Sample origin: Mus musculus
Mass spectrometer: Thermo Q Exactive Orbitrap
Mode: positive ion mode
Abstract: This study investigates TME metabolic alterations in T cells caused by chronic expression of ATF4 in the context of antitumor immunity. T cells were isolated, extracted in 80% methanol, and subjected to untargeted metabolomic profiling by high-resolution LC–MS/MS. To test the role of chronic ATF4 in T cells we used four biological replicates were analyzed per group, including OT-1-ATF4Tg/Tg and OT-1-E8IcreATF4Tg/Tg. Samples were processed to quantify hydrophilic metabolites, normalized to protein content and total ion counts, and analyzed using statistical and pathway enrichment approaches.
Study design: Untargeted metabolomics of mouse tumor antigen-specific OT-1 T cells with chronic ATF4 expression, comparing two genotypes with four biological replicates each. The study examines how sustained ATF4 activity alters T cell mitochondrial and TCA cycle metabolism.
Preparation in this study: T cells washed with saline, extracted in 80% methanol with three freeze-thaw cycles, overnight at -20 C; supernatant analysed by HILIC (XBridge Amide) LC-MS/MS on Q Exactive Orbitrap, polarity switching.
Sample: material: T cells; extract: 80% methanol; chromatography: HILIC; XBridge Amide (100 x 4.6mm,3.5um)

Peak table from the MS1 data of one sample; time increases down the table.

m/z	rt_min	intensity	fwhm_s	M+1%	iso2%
146.1453	21.08	2.8e4	16	-	-
132.1205	21.08	2.1e4	44	-	-
150.0910	21.08	2.0e4	218	-	-
211.1437	21.11	1.1e5	420	-	-
133.0989	21.11	4.3e4	91	-	-
126.0913	21.11	4.1e4	139	-	-
183.1014	21.11	1.7e4	87	-	-
168.1228	21.14	1.4e5	147	-	-
152.0703	21.14	6.0e4	424	-	-
61.0479	21.14	3.8e4	191	-	-
142.0861	21.14	3.6e4	237	-	-
163.1114	21.14	3.0e4	116	-	-
140.0898	21.14	2.7e4	126	-	-
132.1085	21.17	3.7e4	64	-	-
153.0657	21.17	2.3e4	160	-	-
152.0896	21.17	2.0e4	233	-	-
129.0738	21.17	1.9e4	270	-	-
144.0477	21.20	5.8e4	265	-	-
170.1173	21.20	3.8e4	572	-	-
118.0903	21.20	2.8e4	54	-	-
156.0804	21.26	2.3e4	181	-	-
152.1280	21.32	2.0e4	218	-	-
151.0863	21.35	1.9e5	284	-	-
146.0872	21.35	1.9e4	39	-	-
242.1746	21.38	3.8e4	204	-	-
118.0825	21.38	2.3e4	12	-	-
161.0707	21.41	2.7e4	206	-	-
146.0863	21.41	2.0e4	37	-	-
168.1131	21.41	1.9e4	171	-	-
132.1104	21.41	1.7e4	23	-	-
246.1695	21.41	1.7e4	145	-	-
168.1224	21.47	1.3e5	77	-	-
202.1435	21.47	3.9e4	141	-	-
212.1641	21.47	2.9e4	254	-	-
180.1015	21.47	2.8e4	273	-	-
210.1331	21.47	1.9e4	201	-	-
244.1540	21.47	1.7e4	82	-	-
77.0709	21.50	6.3e4	103	-	-
172.1329	21.50	4.9e4	266	-	-
154.0440	21.50	3.7e4	412	-	-
230.1746	21.50	2.2e4	248	-	-
192.1015	21.50	1.9e4	250	-	-
259.1760	21.53	1.8e4	88	-	-
146.1590	21.56	1.2e5	50	-	-
196.1178	21.56	3.3e4	130	-	-
184.1329	21.56	2.4e4	349	-	-
182.1173	21.56	2.3e4	360	-	-
168.0765	21.56	1.7e4	25	-	-
198.2087	21.59	5.6e4	14	-	-
104.9922	21.59	2.3e4	23	-	-
141.0657	21.62	7.3e4	691	-	-
218.1383	21.62	2.4e4	153	-	-
216.1590	21.62	2.2e4	229	-	-
173.1000	21.62	2.0e4	91	-	-
286.2370	21.65	2.1e4	123	-	-
198.1234	21.65	1.8e4	159	-	-
132.1205	21.68	2.4e4	32	-	-
146.1697	21.71	1.2e5	64	-	-
132.0967	21.71	7.3e4	54	-	-
88.1120	21.74	4.3e5	161	-	-
118.0818	21.74	2.5e4	21	-	-
244.1651	21.74	1.8e4	83	-	-
180.1381	21.74	1.6e4	32	-	-
163.1228	21.77	1.8e4	44	-	-
132.0977	21.79	5.1e4	21	-	-
228.1226	21.79	2.0e4	191	-	-
201.1018	21.82	2.3e4	149	-	-
147.0551	21.82	1.8e4	134	-	-
244.1903	21.89	2.2e4	290	-	-
213.1017	21.91	2.6e4	282	-	-
146.1833	22.00	2.8e4	27	-	-
144.1018	22.06	1.7e5	275	-	-
89.0708	22.06	1.7e5	307	-	-
103.1229	22.06	5.4e4	280	-	-
140.1068	22.06	5.1e4	279	-	-
118.0826	22.06	2.1e4	38	-	-
182.1293	22.06	1.6e4	45	-	-
196.1329	22.12	4.1e4	297	-	-
148.6565	22.12	1.8e4	31	-	-
132.1202	22.18	2.4e4	40	-	-
146.1588	22.22	1.1e5	43	-	-
135.0914	22.22	1.7e4	59	-	-
228.2318	22.24	2.1e4	148	-	-
296.3053	22.24	1.8e4	54	-	-
146.1446	22.28	3.0e4	110	-	-
168.1220	22.34	1.0e5	42	-	-
118.0903	22.34	2.6e4	38	-	-
146.0871	22.34	1.6e4	20	-	-
147.1705	22.52	5.2e4	31	-	-
146.1767	22.67	2.3e4	81	-	-
132.1205	22.70	1.8e4	41	-	-
132.0968	22.73	5.4e4	43	-	-
146.1849	22.73	3.0e4	58	-	-
182.0810	22.73	1.6e4	131	-	-
132.0969	22.79	5.8e4	20	-	-
146.1593	22.82	1.2e5	56	-	-
146.1767	22.85	2.1e4	67	-	-
224.1389	22.85	2.0e4	284	-	-
118.0827	22.91	2.1e4	58	-	-
118.0902	22.91	2.1e4	42	-	-
132.1207	23.03	2.6e4	27	-	-
132.0846	23.03	1.7e4	43	-	-
118.0904	23.06	2.0e4	35	-	-
146.1594	23.33	1.2e5	49	-	-
168.1224	23.33	8.3e4	16	-	-
132.0967	23.33	5.2e4	44	-	-
153.0655	23.48	1.9e4	44	-	-
132.0767	23.48	1.7e4	79	-	-
148.1652	23.63	1.6e4	66	-	-
180.1209	23.73	2.6e4	199	-	-
138.9192	23.73	1.6e4	126	-	-
132.1205	23.76	1.9e4	11	-	-
146.1846	23.82	2.8e4	51	-	-
60.0576	23.82	2.5e4	79	-	-
118.0905	23.82	2.1e4	55	-	-
74.0985	23.82	1.9e4	16	-	-
153.0656	23.85	1.7e4	40	-	-
146.1591	23.91	9.5e4	51	-	-
132.0970	23.94	4.2e4	67	-	-
133.0988	23.94	1.8e4	20	-	-
229.2021	23.97	6.4e4	146	-	-
132.0970	24.12	3.8e4	40	-	-
146.1602	24.18	1.0e5	33	-	-
74.0985	24.18	1.6e4	11	-	-
130.1055	24.21	2.2e4	438	-	-
146.1594	24.27	1.0e5	68	-	-
122.9454	24.30	2.3e4	235	-	-
133.0988	24.33	1.8e4	35	-	-
178.1224	24.49	1.9e5	109	11	-
192.1379	24.49	2.7e4	91	-	-
210.1001	24.49	1.6e4	28	-	-
146.1861	24.52	1.9e4	24	-	-
187.0862	24.52	1.7e4	142	-	-
208.1328	24.52	1.7e4	187	-	-
96.0443	24.58	1.5e5	293	-	-
159.0914	24.58	4.3e4	158	-	-
198.1486	24.58	2.5e4	29	-	-
214.1799	24.58	2.3e4	18	-	-
216.1955	24.58	2.1e4	27	-	-
149.1071	24.58	2.0e4	143	-	-
172.1693	24.58	1.8e4	53	-	-
228.1955	24.61	2.4e5	15	-	-
488.3577	24.61	1.2e5	18	22	-
230.2475	24.61	9.1e4	20	17	-
532.3839	24.61	8.4e4	18	19	-
105.0698	24.61	8.2e4	153	-	-
152.1431	24.61	7.9e4	148	-	-
266.1512	24.61	5.8e4	13	-	-
193.1333	24.61	5.3e4	238	-	-
286.2483	24.61	5.0e4	15	-	-
380.3363	24.61	4.8e4	16	-	-
273.2533	24.61	4.6e4	16	-	-
350.3257	24.61	4.6e4	25	-	-
356.2787	24.61	4.2e4	13	-	-
336.3101	24.61	4.1e4	18	-	-
364.3413	24.61	3.4e4	25	-	-
259.2377	24.61	3.3e4	9	-	-
250.1772	24.61	3.1e4	11	-	-
139.0977	24.61	3.0e4	71	-	-
452.3939	24.61	2.9e4	22	-	-
272.2579	24.61	2.9e4	22	-	-
208.1692	24.61	2.3e4	23	-	-
210.1119	24.61	2.1e4	162	-	-
197.1645	24.61	2.1e4	270	-	-
187.1225	24.61	2.0e4	34	-	-
436.2837	24.61	1.9e4	14	-	-
170.1537	24.61	1.9e4	34	-	-
556.4402	24.61	1.9e4	18	-	-
138.1105	24.61	1.8e4	42	-	-
237.1957	24.61	1.7e4	25	-	-
182.1901	24.64	3.2e5	160	-	-
126.0549	24.64	2.1e5	396	-	-
179.1176	24.64	2.0e5	305	-	-
150.1122	24.64	1.8e5	249	9	16
444.3312	24.64	1.3e5	18	24	-
400.3049	24.64	1.1e5	18	28	-
81.9878	24.64	9.7e4	100	-	-
106.0684	24.64	7.8e4	296	-	-
290.2684	24.64	6.1e4	13	-	-
394.3518	24.64	5.6e4	25	22	-
195.1489	24.64	5.1e4	267	-	-
181.1696	24.64	4.8e4	18	-	-
195.1853	24.64	4.7e4	20	-	-
163.0863	24.64	4.4e4	282	-	-
438.3782	24.64	4.4e4	29	-	-
258.2788	24.64	4.1e4	18	-	-
482.4045	24.64	4.0e4	22	-	-
145.0759	24.64	4.0e4	104	-	-
140.0705	24.64	3.8e4	339	-	-
424.3627	24.64	3.6e4	22	-	-
408.3675	24.64	3.5e4	22	-	-
399.2497	24.64	2.8e4	18	-	-
468.3887	24.64	2.8e4	16	-	-
144.0807	24.64	2.7e4	103	-	-
526.4303	24.64	2.2e4	30	-	-
209.2009	24.64	2.2e4	31	-	-
198.1275	24.64	2.0e4	20	-	-
246.1331	24.64	1.9e4	96	-	-
135.0551	24.64	1.9e4	158	-	-
496.4201	24.64	1.9e4	26	-	-
90.1106	24.64	1.8e4	14	-	-
196.1539	24.64	1.7e4	56	-	-
64.0159	24.67	3.6e5	75	-	-
274.2736	24.67	2.6e5	20	19	-
246.2424	24.67	1.5e5	20	17	-
123.0997	24.67	8.7e4	107	-	-
161.0788	24.67	4.7e4	164	-	-
164.1069	24.67	2.2e4	281	-	-
126.1106	24.67	2.1e4	49	-	-
288.2527	24.67	2.0e4	16	-	-
168.1381	24.67	1.9e4	38	-	-
207.1588	24.67	1.8e4	229	-	-
203.1175	24.67	1.6e4	229	-	-
167.1541	24.70	4.5e4	25	-	-
146.0961	24.70	4.0e4	47	-	-
166.1223	24.70	2.2e4	152	-	-
108.0807	24.76	2.7e4	64	-	-
83.0572	24.79	1.2e5	7	-	-
680.4776	24.79	3.3e4	11	-	-
102.0549	24.82	3.1e5	20	-	-
136.0755	24.82	2.7e5	354	10	-
188.2006	24.82	2.2e5	106	15	-
218.2111	24.82	1.8e5	23	16	-
153.1384	24.82	1.3e5	44	-	-
61.0286	24.82	1.2e5	376	-	-
144.9820	24.82	5.6e4	42	-	-
130.1225	24.82	5.1e4	206	-	-
144.1381	24.82	3.6e4	55	-	-
224.1852	24.82	3.6e4	39	-	-
83.0513	24.82	3.0e4	18	-	-
201.1383	24.82	2.1e4	55	-	-
146.0713	24.82	1.8e4	99	-	-
74.0941	24.85	2.6e4	65	-	-
139.0945	24.85	1.8e4	36	-	-
84.0573	24.88	1.6e5	14	-	-
133.0759	24.88	4.0e4	49	-	-
147.0914	24.88	2.8e4	40	-	-
175.1227	24.88	2.3e4	164	-	-
121.0759	24.88	2.0e4	58	-	-
188.9573	24.88	1.9e4	9	-	-
83.0481	24.88	1.7e4	15	-	-
101.1154	24.91	3.5e4	43	-	-
210.1597	24.91	2.1e4	83	-	-
73.0760	24.91	1.8e4	27	-	-
102.0549	24.94	3.5e5	17	5	-
83.0691	24.94	5.9e4	7	-	-
85.0839	24.94	5.5e4	35	-	-
102.0913	24.97	2.0e5	375	-	-
80.9931	24.97	2.7e4	11	-	-
83.0516	25.00	5.7e4	8	-	-
173.1071	25.00	1.8e4	211	-	-
132.1210	25.01	1.7e4	74	-	-
84.0573	25.02	2.3e5	12	-	-
393.2853	25.02	9.9e4	2	-	-
156.1381	25.02	6.8e4	49	-	-
110.0712	25.02	5.4e4	49	-	-
183.1934	25.02	3.8e4	161	-	-
119.0603	25.02	2.8e4	173	-	-
214.2525	25.02	2.7e4	47	-	-
280.0961	25.02	1.6e4	81	-	-
215.1175	25.03	3.3e5	384	-	-
97.0759	25.03	2.7e5	38	7	-
102.0912	25.03	2.5e5	9	-	-
109.0760	25.03	2.2e5	202	10	-
173.1283	25.03	1.3e5	24	-	-
169.1333	25.03	1.2e5	271	-	-
155.1540	25.03	6.8e4	36	-	-
124.0757	25.03	6.4e4	113	-	-
183.1489	25.03	5.7e4	311	-	-
87.0916	25.03	4.7e4	13	-	-
60.0810	25.03	4.6e4	37	-	-
187.1438	25.03	4.3e4	302	-	-
142.1225	25.03	3.9e4	55	-	-
130.1590	25.03	3.9e4	41	-	-
154.1053	25.03	1.9e4	291	-	-
75.0998	25.03	2.1e5	44	-	-
110.0600	25.03	1.7e5	272	-	-
238.0989	25.03	3.0e4	96	-	-
141.1384	25.03	2.3e4	35	-	-
135.0915	25.03	2.3e4	60	-	-
62.0602	25.05	1.3e5	45	-	-
114.1276	25.05	1.2e5	50	-	-
89.1153	25.05	5.0e4	41	-	-
83.0691	25.06	4.9e4	4	-	-
226.1643	25.08	5.1e4	36	-	-
188.9574	25.08	3.2e4	7	-	-
146.9801	25.08	2.3e4	38	-	-
190.9569	25.08	2.2e4	8	-	-
75.0935	25.09	1.9e4	28	-	-
124.0915	25.10	1.7e4	5	-	-
118.1225	25.12	3.0e5	41	-	-
82.0525	25.12	2.1e5	18	-	-
240.1800	25.12	7.4e4	22	-	-
192.1592	25.12	5.2e4	27	-	-
552.6072	25.14	7.4e4	25	-	-
83.0801	25.14	2.4e4	8	-	-
581.6406	25.14	2.3e4	44	-	-
103.0946	25.15	1.7e4	25	-	-
208.1805	25.16	1.9e4	6	-	-
162.1023	25.16	1.8e4	168	-	-
89.0789	25.18	5.1e4	61	-	-
580.6377	25.19	5.3e4	43	-	-
81.0528	25.19	2.1e4	10	-	-
124.0830	25.19	1.9e4	4	-	-
132.1209	25.19	1.6e4	8	-	-
210.0869	25.21	3.5e4	49	-	-
553.6104	25.21	3.0e4	19	-	-
119.1259	25.21	1.7e4	45	-	-
82.0525	25.22	2.9e5	5	-	-
140.0702	25.22	2.9e4	7	-	-
83.0687	25.24	6.1e4	9	-	-
447.3457	25.24	2.0e4	41	-	-
83.1399	25.24	1.7e4	3	-	-
202.1798	25.25	8.8e4	62	-	-
300.2008	25.25	1.9e4	11	-	-
275.2769	25.25	1.7e4	3	-	-
158.1285	25.25	1.6e4	28	-	-
73.0841	25.26	1.6e4	14	-	-
393.2851	25.28	3.2e5	15	21	-
421.3164	25.28	7.4e4	10	26	-
376.2577	25.28	4.2e4	8	-	-
407.3007	25.28	3.4e4	5	-	-
449.3477	25.28	2.6e4	17	-	-
227.1749	25.30	7.2e4	34	-	-
291.9934	25.30	3.3e4	30	-	-
102.0661	25.30	1.8e4	34	-	-
272.2327	25.32	2.0e4	11	-	-
83.0576	25.33	2.9e5	8	-	-
95.0571	25.34	5.4e4	27	-	-
152.1179	25.34	5.3e4	17	-	-
208.1805	25.34	2.0e4	14	-	-
164.1180	25.34	1.8e4	5	-	-
96.0636	25.35	3.4e5	23	-	-
166.1336	25.35	1.8e4	17	-	-
285.1914	25.35	1.8e4	32	-	-
224.1389	25.35	1.8e4	28	-	-
150.0659	25.36	1.6e4	16	-	-
124.0829	25.37	3.9e4	6	-	-
153.1133	25.37	1.6e4	7	-	-
132.0965	25.41	5.8e4	75	-	-
124.0822	25.42	4.4e4	19	-	-
86.0235	25.42	1.8e4	34	-	-
124.0820	25.43	3.4e4	16	-	-
230.1298	25.43	1.8e4	23	-	-
247.1549	25.43	1.8e4	8	-	-
82.0525	25.45	3.8e5	14	-	-
88.1120	25.45	3.5e5	7	-	-
83.0683	25.46	7.4e4	3	-	-
83.0516	25.47	8.4e4	10	-	-
273.1534	25.48	1.9e4	21	-	-
83.0807	25.49	3.2e4	25	-	-
95.0561	25.49	2.6e4	25	-	-
118.0904	25.51	1.8e4	6	-	-
83.0693	25.52	6.2e4	4	-	-
154.1084	25.52	2.6e4	18	-	-
150.1275	25.52	2.2e4	11	-	-
144.0805	25.52	2.0e4	23	-	-
209.1757	25.52	1.8e4	17	-	-
176.1391	25.52	1.7e4	14	-	-
228.1702	25.53	2.0e4	19	-	-
83.0682	25.54	7.0e4	8	-	-
132.0967	25.54	6.3e4	14	-	-
161.0706	25.54	1.6e4	34	-	-
230.1857	25.54	1.6e4	18	-	-
82.0525	25.55	3.9e5	13	-	-
214.1545	25.55	1.9e4	20	-	-
124.0828	25.56	5.0e4	15	-	-
272.2327	25.56	1.6e4	7	-	-
96.0636	25.57	3.9e5	13	-	-
84.0573	25.57	3.3e5	36	-	-
132.0970	25.59	6.2e4	10	-	-
179.0925	25.59	1.7e4	18	-	-
69.0448	25.61	3.7e5	7	-	-
158.1285	25.61	1.7e4	14	-	-
83.0517	25.62	8.8e4	5	-	-
81.0362	25.62	2.3e4	11	-	-
132.0844	25.62	1.8e4	7	-	-
209.0917	25.62	1.7e4	35	-	-
132.1098	25.62	1.6e4	11	-	-
132.1203	25.63	1.8e4	10	-	-
74.0984	25.63	1.7e4	7	-	-
132.0967	25.64	6.6e4	13	-	-
202.1075	25.64	2.1e4	20	-	-
212.1025	25.64	1.9e4	5	-	-
120.0903	25.64	1.6e4	13	-	-
106.0524	25.65	4.7e4	35	-	-
124.0939	25.65	1.7e4	15	-	-
83.0397	25.66	3.2e4	7	-	-
184.1442	25.66	2.3e4	29	-	-
162.0759	25.66	1.8e4	32	-	-
193.0968	25.68	1.7e4	19	-	-
83.0578	25.69	2.8e5	7	-	-
215.1382	25.69	1.6e4	13	-	-
83.0688	25.70	9.5e4	5	-	-
102.1025	25.70	2.0e4	40	-	-
154.1084	25.71	3.0e4	11	-	-
438.3774	25.71	1.8e4	32	-	-
87.0915	25.71	1.8e4	11	-	-
188.1642	25.71	1.7e4	5	-	-
230.1502	25.71	1.7e4	4	-	-
